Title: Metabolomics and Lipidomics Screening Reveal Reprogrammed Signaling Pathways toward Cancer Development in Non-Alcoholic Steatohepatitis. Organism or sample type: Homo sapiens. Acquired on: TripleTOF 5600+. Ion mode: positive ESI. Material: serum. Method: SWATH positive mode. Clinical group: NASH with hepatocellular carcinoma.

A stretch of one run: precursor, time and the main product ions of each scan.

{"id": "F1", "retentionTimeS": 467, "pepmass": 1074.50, "data": [[740.2923, 39], [806.8087, 29], [1056.5813, 41], [1057.6023, 45], [1058.4620, 100], [1059.4614, 91], [1060.4651, 40], [1060.6295, 89], [1061.6473, 49], [1062.6696, 29], [1064.4800, 41], [1065.5078, 30], [1070.6107, 35], [1072.5985, 63]]}

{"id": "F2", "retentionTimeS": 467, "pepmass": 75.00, "data": [[53.0006, 15], [53.0365, 6], [55.0527, 6], [57.0358, 7], [58.0640, 9], [59.0483, 100], [60.0477, 20], [60.0777, 5], [61.0264, 9], [65.0368, 8], [67.0536, 8], [69.0422, 17], [70.0649, 16], [72.0781, 8]]}

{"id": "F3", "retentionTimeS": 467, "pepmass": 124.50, "data": [[58.0648, 76], [59.0496, 31], [59.0719, 24], [65.0386, 20], [70.0653, 26], [72.0811, 19], [73.0645, 23], [77.0393, 15], [84.0444, 10], [84.0824, 9], [118.0860, 100], [119.0620, 9], [119.0883, 10], [121.0315, 12]]}

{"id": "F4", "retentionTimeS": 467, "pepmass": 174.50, "data": [[84.0779, 20], [84.9588, 17], [91.0522, 21], [103.0393, 31], [118.0878, 17], [120.0781, 22], [130.0844, 24], [135.0426, 44], [135.1034, 20], [149.0214, 63], [157.0772, 21], [162.1108, 100], [163.0382, 23], [170.0960, 20]]}

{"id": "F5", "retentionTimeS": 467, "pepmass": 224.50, "data": [[100.0747, 96], [118.0647, 27], [146.0594, 43], [149.0210, 84], [160.0930, 28], [165.0538, 33], [187.0996, 23], [188.0721, 69], [205.1571, 68], [206.1618, 22], [216.1605, 100], [217.1067, 21], [217.1622, 24], [220.1828, 25]]}

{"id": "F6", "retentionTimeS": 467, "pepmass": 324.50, "data": [[133.0856, 38], [175.0912, 33], [217.0979, 33], [233.1624, 35], [241.1799, 40], [255.1138, 45], [289.1181, 66], [301.1305, 100], [302.1324, 44], [303.1371, 59], [311.2111, 43], [317.1084, 44], [319.1183, 35], [321.1336, 37]]}

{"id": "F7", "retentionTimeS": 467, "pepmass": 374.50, "data": [[86.0582, 38], [129.0549, 30], [133.0851, 33], [149.0231, 100], [267.0002, 37], [321.1409, 31], [347.1249, 83], [355.0688, 73], [356.0717, 37], [363.1467, 32], [365.1631, 37], [371.1035, 41], [371.2269, 67], [372.1929, 45]]}

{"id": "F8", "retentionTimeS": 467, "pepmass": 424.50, "data": [[89.0589, 24], [133.0853, 32], [177.1113, 18], [221.1380, 8], [327.2045, 4], [371.2278, 6], [402.2376, 5], [409.1830, 7], [411.2263, 5], [415.2550, 100], [416.2582, 30], [417.2555, 7], [419.7576, 8], [420.2604, 4]]}

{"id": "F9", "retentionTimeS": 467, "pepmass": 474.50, "data": [[89.0580, 24], [133.0844, 48], [177.1107, 28], [221.1369, 9], [265.1621, 7], [415.2489, 8], [453.2086, 64], [454.2125, 19], [455.2452, 24], [456.2422, 7], [459.2780, 100], [460.2830, 44], [461.2833, 12], [472.2714, 8]]}

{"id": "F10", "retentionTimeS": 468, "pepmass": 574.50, "data": [[550.7715, 37], [551.2159, 43], [556.3489, 37], [557.2578, 92], [558.2612, 45], [559.2972, 39], [559.7813, 73], [560.3270, 100], [560.7903, 38], [561.3215, 58], [562.2936, 37], [565.2841, 40], [570.3528, 48], [571.2623, 39]]}

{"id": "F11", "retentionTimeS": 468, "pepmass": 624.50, "data": [[120.0802, 20], [403.1638, 22], [431.1599, 21], [445.2539, 59], [574.2955, 69], [575.2993, 23], [603.7950, 100], [604.2963, 78], [604.7983, 42], [605.3016, 19], [614.7846, 67], [615.2861, 52], [615.7868, 19], [622.7736, 28]]}

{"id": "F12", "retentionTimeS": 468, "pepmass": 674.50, "data": [[428.1386, 18], [445.2506, 41], [446.1494, 17], [574.2931, 39], [575.2917, 14], [593.2163, 14], [645.3307, 100], [646.3345, 40], [651.2823, 39], [651.7846, 25], [652.2781, 14], [652.7647, 17], [666.3862, 16], [666.8160, 14]]}

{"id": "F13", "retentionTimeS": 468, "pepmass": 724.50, "data": [[685.4220, 38], [697.4355, 25], [701.2966, 25], [705.7830, 92], [706.2852, 73], [706.7906, 36], [707.4100, 100], [708.4089, 59], [709.4180, 50], [713.7712, 46], [714.2775, 33], [716.7787, 24], [717.2852, 27], [721.4126, 55]]}

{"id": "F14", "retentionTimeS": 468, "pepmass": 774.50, "data": [[445.2515, 13], [460.1678, 7], [574.2936, 13], [645.3309, 28], [646.3273, 10], [753.4153, 7], [758.4152, 20], [759.4086, 8], [759.8455, 7], [760.3491, 7], [768.8469, 100], [769.3478, 93], [769.8528, 100], [770.3483, 31]]}

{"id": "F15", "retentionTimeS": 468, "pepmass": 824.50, "data": [[803.3102, 44], [806.8027, 84], [807.3038, 60], [807.8069, 41], [808.4940, 100], [809.5037, 56], [809.8057, 71], [810.3124, 38], [810.8023, 35], [816.4507, 37], [817.7963, 57], [818.4799, 78], [819.4858, 36], [822.3599, 40]]}

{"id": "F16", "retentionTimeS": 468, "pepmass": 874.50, "data": [[838.5060, 98], [839.5088, 57], [850.4943, 31], [851.5037, 43], [852.5187, 45], [854.5071, 88], [855.5001, 37], [860.4855, 100], [861.4922, 47], [862.5202, 38], [863.9692, 28], [864.4562, 90], [865.4681, 62], [874.4885, 41]]}

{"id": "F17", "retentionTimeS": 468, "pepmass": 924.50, "data": [[769.3672, 38], [902.5128, 32], [903.5000, 35], [905.5300, 100], [906.4692, 48], [906.5479, 33], [907.4666, 40], [907.5538, 43], [908.5015, 80], [916.5221, 35], [917.5239, 32], [919.5466, 35], [920.5696, 29], [921.5499, 32]]}

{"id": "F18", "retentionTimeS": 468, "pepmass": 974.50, "data": [[768.8508, 20], [949.5656, 43], [950.5821, 37], [951.5858, 27], [954.1860, 17], [954.5224, 17], [959.5533, 44], [960.5492, 21], [961.5295, 42], [965.5667, 32], [966.8392, 18], [967.5352, 16], [971.5594, 100], [972.5541, 51]]}

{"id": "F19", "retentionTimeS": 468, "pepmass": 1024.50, "data": [[1003.5323, 12], [1004.5408, 6], [1005.5421, 9], [1006.5317, 6], [1020.5107, 100], [1021.5171, 57], [1022.5159, 23]]}

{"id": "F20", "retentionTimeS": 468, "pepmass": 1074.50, "data": [[1055.4094, 29], [1056.6062, 59], [1057.6079, 51], [1058.4756, 100], [1058.6198, 29], [1059.4724, 36], [1060.6205, 60], [1062.5302, 33], [1062.6296, 31], [1064.4879, 40], [1070.6112, 50], [1071.6292, 32], [1072.4601, 31], [1072.6083, 57]]}

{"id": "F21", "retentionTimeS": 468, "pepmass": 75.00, "data": [[53.0029, 14], [53.0379, 4], [56.0482, 7], [58.0624, 8], [58.8765, 8], [59.0493, 100], [60.0461, 8], [60.0782, 7], [61.0274, 9], [61.0391, 9], [69.0431, 16], [70.0649, 9]]}

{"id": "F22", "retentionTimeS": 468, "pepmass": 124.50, "data": [[58.0645, 73], [59.0488, 15], [59.0710, 21], [65.0380, 10], [70.0634, 23], [72.0799, 11], [73.0633, 20], [79.0541, 7], [84.0809, 9], [91.0548, 10], [93.0659, 9], [109.0109, 8], [118.0863, 100], [121.0290, 13]]}

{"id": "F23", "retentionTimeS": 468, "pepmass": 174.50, "data": [[93.0715, 28], [107.0861, 28], [115.0488, 29], [120.0798, 41], [133.0645, 31], [135.0447, 32], [138.0621, 29], [149.0230, 57], [157.0903, 28], [158.0924, 39], [161.0956, 44], [162.1109, 100], [163.0374, 29], [163.1160, 28]]}

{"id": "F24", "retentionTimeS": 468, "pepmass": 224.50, "data": [[77.0381, 33], [93.0679, 27], [100.0744, 100], [118.0652, 24], [127.1126, 29], [146.0588, 34], [149.0233, 89], [159.0661, 32], [165.0537, 26], [188.0697, 51], [203.0624, 24], [205.1561, 86], [216.1544, 78], [220.1816, 35]]}

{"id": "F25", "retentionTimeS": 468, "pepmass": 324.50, "data": [[89.0582, 39], [151.0799, 37], [188.0784, 39], [197.9254, 33], [217.0974, 39], [255.1068, 53], [287.0995, 37], [289.1104, 92], [301.1293, 100], [303.1394, 52], [304.1871, 33], [311.2061, 57], [317.1011, 76], [319.1227, 65]]}

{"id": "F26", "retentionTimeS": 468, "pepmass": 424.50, "data": [[86.0600, 5], [89.0596, 15], [133.0862, 33], [177.1116, 14], [221.1383, 7], [371.2239, 5], [409.1850, 6], [411.2146, 5], [415.2540, 100], [416.2545, 31], [417.2553, 7], [419.2452, 4], [419.7584, 6], [420.2631, 4]]}

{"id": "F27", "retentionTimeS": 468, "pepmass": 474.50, "data": [[89.0579, 24], [133.0840, 65], [134.0878, 10], [177.1108, 38], [221.1371, 12], [265.1636, 10], [371.2243, 7], [415.2512, 10], [453.2063, 33], [454.2083, 9], [455.2467, 15], [459.2759, 100], [460.2809, 58], [461.2837, 16]]}

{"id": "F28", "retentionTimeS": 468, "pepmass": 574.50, "data": [[543.2994, 42], [550.7599, 23], [551.2080, 29], [555.2762, 32], [557.2543, 52], [557.3221, 24], [558.2715, 32], [559.7799, 49], [560.3167, 100], [561.3016, 64], [564.3231, 38], [570.3521, 37], [571.2679, 35], [572.3332, 23]]}

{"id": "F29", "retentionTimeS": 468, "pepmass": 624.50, "data": [[403.1607, 17], [431.1554, 22], [445.2521, 49], [544.2394, 18], [574.2919, 54], [575.2959, 19], [603.7926, 100], [604.2941, 97], [604.7956, 51], [605.3055, 21], [614.7840, 67], [615.2842, 53], [615.7853, 20], [622.7729, 42]]}

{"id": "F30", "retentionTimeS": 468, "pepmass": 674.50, "data": [[428.1416, 14], [445.2507, 42], [446.1508, 17], [574.2937, 43], [593.2159, 17], [645.3284, 100], [646.3300, 43], [649.3647, 14], [651.2841, 38], [651.7813, 25], [652.8067, 25], [654.2996, 17], [662.2731, 15], [666.3875, 15]]}

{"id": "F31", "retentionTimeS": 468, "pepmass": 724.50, "data": [[685.4270, 48], [704.4101, 29], [705.7880, 56], [706.2903, 54], [706.7914, 24], [707.4090, 100], [708.4172, 52], [709.4136, 52], [710.4002, 30], [712.4006, 29], [713.7747, 30], [714.2798, 23], [716.7785, 26], [721.3991, 44]]}

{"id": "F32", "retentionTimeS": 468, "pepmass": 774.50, "data": [[445.2496, 6], [574.2886, 6], [645.3284, 10], [646.3287, 4], [758.4139, 8], [759.4119, 4], [759.8392, 3], [765.3414, 5], [768.8464, 36], [769.3472, 100], [769.8470, 38], [770.3503, 16]]}

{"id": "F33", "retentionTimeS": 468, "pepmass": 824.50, "data": [[801.8179, 38], [803.2894, 62], [806.8004, 58], [807.3073, 56], [807.8005, 48], [808.4861, 81], [809.4954, 72], [809.8069, 57], [810.3058, 37], [817.7912, 35], [818.4681, 100], [819.4777, 52], [820.4763, 31], [822.3560, 39]]}

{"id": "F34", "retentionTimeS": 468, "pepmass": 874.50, "data": [[838.4971, 31], [852.5242, 34], [854.4970, 38], [859.4988, 18], [859.9807, 18], [860.4801, 100], [861.3519, 23], [861.4760, 57], [862.4936, 22], [863.4946, 16], [864.4551, 89], [865.4719, 32], [866.4765, 19], [868.4911, 20]]}

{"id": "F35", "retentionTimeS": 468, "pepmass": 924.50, "data": [[902.4761, 33], [905.4846, 63], [905.5495, 38], [906.4846, 93], [907.5291, 59], [908.4818, 100], [909.4879, 70], [910.4899, 42], [911.4355, 34], [914.5391, 30], [918.4509, 29], [919.5441, 38], [920.5787, 29], [921.5441, 32]]}

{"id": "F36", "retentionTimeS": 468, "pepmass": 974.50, "data": [[949.5472, 15], [950.5714, 23], [951.4037, 55], [952.4143, 26], [953.8536, 16], [954.1797, 18], [959.5268, 49], [960.5380, 21], [960.8333, 17], [961.5076, 29], [962.5095, 15], [965.5714, 20], [971.5517, 100], [972.5651, 55]]}

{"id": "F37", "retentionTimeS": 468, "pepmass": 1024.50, "data": [[1003.5447, 16], [1004.5558, 6], [1005.5291, 13], [1006.5435, 10], [1007.5450, 4], [1019.5393, 5], [1020.5075, 100], [1021.5110, 60], [1022.5093, 16]]}

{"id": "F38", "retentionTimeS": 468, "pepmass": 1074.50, "data": [[740.2955, 47], [926.3776, 35], [1054.5997, 45], [1056.6215, 77], [1057.6113, 38], [1058.4557, 98], [1058.6283, 44], [1059.4764, 100], [1060.6439, 69], [1061.6642, 48], [1062.6598, 40], [1069.6125, 38], [1072.5692, 58], [1072.6287, 61]]}

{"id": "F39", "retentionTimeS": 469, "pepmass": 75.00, "data": [[53.0038, 9], [55.0533, 3], [56.0503, 3], [58.8673, 3], [59.0500, 100], [60.0475, 13], [61.0395, 13], [67.0505, 3], [69.0422, 13], [70.0653, 9], [72.0427, 4], [72.0793, 8], [73.0637, 5]]}

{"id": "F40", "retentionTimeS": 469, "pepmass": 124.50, "data": [[58.0643, 61], [59.0473, 14], [59.0720, 22], [65.0383, 16], [70.0632, 19], [72.0812, 11], [73.0635, 13], [77.0378, 9], [79.0529, 8], [84.0795, 8], [91.0525, 11], [118.0856, 100], [119.0908, 8], [121.0288, 8]]}

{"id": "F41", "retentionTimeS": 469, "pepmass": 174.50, "data": [[70.0656, 29], [73.0645, 30], [84.9589, 35], [93.0633, 48], [103.0407, 43], [120.0799, 29], [135.0441, 34], [149.0233, 89], [158.0929, 30], [162.1114, 100], [163.0393, 45], [163.1186, 38], [165.0641, 29], [170.0969, 42]]}

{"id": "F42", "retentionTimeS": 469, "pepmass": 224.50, "data": [[93.0692, 28], [100.0740, 77], [146.0588, 38], [149.0208, 100], [159.0630, 51], [165.0520, 35], [177.0512, 32], [188.0679, 78], [205.1554, 85], [216.1544, 95], [217.1048, 28], [217.1691, 26], [219.1706, 25], [220.1780, 31]]}

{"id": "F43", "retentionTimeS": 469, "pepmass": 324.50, "data": [[89.0599, 39], [133.0847, 42], [199.1726, 37], [217.0979, 44], [255.1059, 42], [277.1423, 32], [289.1136, 76], [301.1257, 100], [302.1251, 35], [303.1396, 40], [311.2043, 49], [313.1317, 33], [315.1943, 38], [319.1165, 37]]}

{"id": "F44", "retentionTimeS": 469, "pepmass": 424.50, "data": [[89.0590, 17], [133.0856, 32], [177.1116, 19], [221.1399, 6], [369.1159, 5], [371.2289, 5], [401.2497, 6], [407.1566, 5], [409.1827, 5], [415.2546, 100], [416.2542, 31], [417.2587, 8], [419.7584, 6], [420.2604, 5]]}

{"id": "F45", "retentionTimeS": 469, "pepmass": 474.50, "data": [[89.0599, 27], [133.0861, 66], [134.0900, 8], [177.1125, 39], [221.1403, 14], [265.1648, 10], [353.2165, 8], [371.2271, 11], [415.2561, 14], [453.2113, 27], [455.2470, 12], [459.2798, 98], [460.2839, 100], [461.2859, 14]]}

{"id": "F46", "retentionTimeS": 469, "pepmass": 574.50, "data": [[543.2973, 41], [550.7985, 27], [557.2477, 32], [557.3242, 24], [558.2610, 36], [559.7843, 32], [560.3201, 100], [561.3043, 53], [562.3149, 25], [564.3381, 40], [569.2797, 25], [570.3500, 61], [571.2672, 45], [572.3508, 24]]}

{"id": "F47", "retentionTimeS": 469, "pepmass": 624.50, "data": [[403.1623, 18], [431.1579, 18], [445.2534, 52], [544.2411, 18], [574.2951, 55], [575.2966, 21], [603.7925, 100], [604.2949, 74], [604.7964, 40], [605.3004, 24], [614.7831, 63], [615.2816, 47], [615.7851, 20], [622.7722, 36]]}

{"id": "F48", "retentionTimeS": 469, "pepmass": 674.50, "data": [[445.2522, 44], [446.1490, 24], [574.2946, 44], [575.2914, 15], [593.2201, 19], [645.3281, 100], [646.3354, 37], [651.2753, 25], [651.7796, 25], [652.8115, 40], [653.3144, 29], [654.2842, 13], [666.3795, 18], [666.8131, 14]]}

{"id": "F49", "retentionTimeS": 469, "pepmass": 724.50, "data": [[445.2487, 44], [574.2912, 50], [645.3309, 100], [646.3298, 39], [685.4248, 36], [705.7897, 35], [706.2825, 26], [707.4045, 57], [708.2445, 25], [708.4106, 23], [709.4298, 24], [710.4048, 23], [711.4159, 25], [721.4099, 29]]}

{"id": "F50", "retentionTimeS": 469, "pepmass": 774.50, "data": [[445.2525, 8], [574.2959, 7], [645.3349, 15], [752.3124, 18], [752.8138, 15], [753.3146, 9], [758.4197, 11], [759.4226, 6], [763.3024, 6], [765.3425, 10], [768.8515, 61], [769.3513, 100], [769.8523, 38], [770.3552, 14]]}

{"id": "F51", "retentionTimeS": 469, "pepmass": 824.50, "data": [[796.4868, 44], [797.5001, 33], [803.2871, 45], [804.2899, 33], [806.8044, 66], [807.2999, 39], [808.4996, 71], [809.4979, 41], [809.8051, 47], [810.3156, 46], [810.8259, 30], [818.4794, 100], [819.4725, 54], [822.3585, 43]]}

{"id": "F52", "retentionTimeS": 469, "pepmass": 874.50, "data": [[852.5024, 31], [852.7765, 28], [854.5115, 47], [855.5090, 27], [858.4891, 27], [859.9609, 21], [860.3279, 29], [860.4825, 100], [861.4964, 53], [862.4741, 23], [864.4701, 77], [865.4744, 43], [868.5045, 30], [869.7484, 25]]}

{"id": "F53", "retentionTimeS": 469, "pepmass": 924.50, "data": [[902.5175, 40], [903.5206, 31], [904.5137, 31], [905.5002, 100], [906.4880, 92], [907.5556, 88], [908.4849, 61], [908.5712, 36], [909.4852, 63], [915.5189, 30], [916.5205, 31], [919.5496, 41], [920.5479, 54], [922.5251, 35]]}

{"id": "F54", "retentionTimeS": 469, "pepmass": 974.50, "data": [[949.5805, 30], [950.5964, 25], [951.4026, 100], [952.4034, 58], [953.4100, 18], [954.1964, 13], [959.5400, 36], [960.5670, 19], [961.1760, 12], [961.5189, 42], [962.5040, 13], [965.5537, 17], [971.5471, 73], [972.5381, 58]]}

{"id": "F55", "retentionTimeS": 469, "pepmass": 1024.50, "data": [[768.8437, 4], [1001.5463, 4], [1003.5297, 17], [1004.5468, 6], [1005.5255, 10], [1006.5321, 5], [1020.5095, 100], [1021.5117, 63], [1022.5114, 20]]}

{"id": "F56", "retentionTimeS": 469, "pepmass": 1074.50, "data": [[926.3650, 30], [1054.5762, 34], [1056.6128, 86], [1057.6254, 45], [1058.4574, 100], [1059.4673, 49], [1060.6506, 95], [1061.6665, 42], [1062.6310, 38], [1064.4861, 48], [1068.6469, 31], [1070.6278, 75], [1071.6234, 72], [1072.5913, 68]]}

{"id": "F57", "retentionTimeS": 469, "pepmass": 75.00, "data": [[51.0224, 5], [53.0007, 11], [56.0468, 5], [56.9664, 3], [58.0301, 4], [58.8643, 3], [59.0484, 100], [60.0482, 15], [60.0799, 9], [61.0351, 18], [69.0430, 18], [70.0625, 6]]}

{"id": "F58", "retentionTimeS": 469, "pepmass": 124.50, "data": [[58.0657, 79], [59.0493, 14], [59.0728, 27], [65.0389, 20], [70.0650, 18], [72.0818, 12], [73.0637, 12], [77.0392, 11], [78.0373, 7], [84.0813, 13], [91.0534, 10], [118.0862, 100], [119.0869, 7], [121.0605, 8]]}

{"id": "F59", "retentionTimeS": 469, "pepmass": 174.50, "data": [[69.0711, 22], [70.0656, 30], [73.0649, 27], [77.0389, 23], [84.0810, 24], [91.0529, 45], [103.0464, 23], [107.0504, 30], [120.0817, 34], [135.0450, 40], [149.0244, 65], [162.1123, 100], [163.0419, 30], [163.1207, 22]]}

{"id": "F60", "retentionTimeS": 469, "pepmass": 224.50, "data": [[100.0745, 72], [129.0647, 24], [146.0583, 24], [149.0209, 87], [159.0642, 41], [165.0526, 43], [173.0885, 27], [177.0532, 25], [188.0688, 73], [205.1577, 100], [216.1571, 85], [217.1059, 25], [217.1598, 30], [220.1817, 37]]}
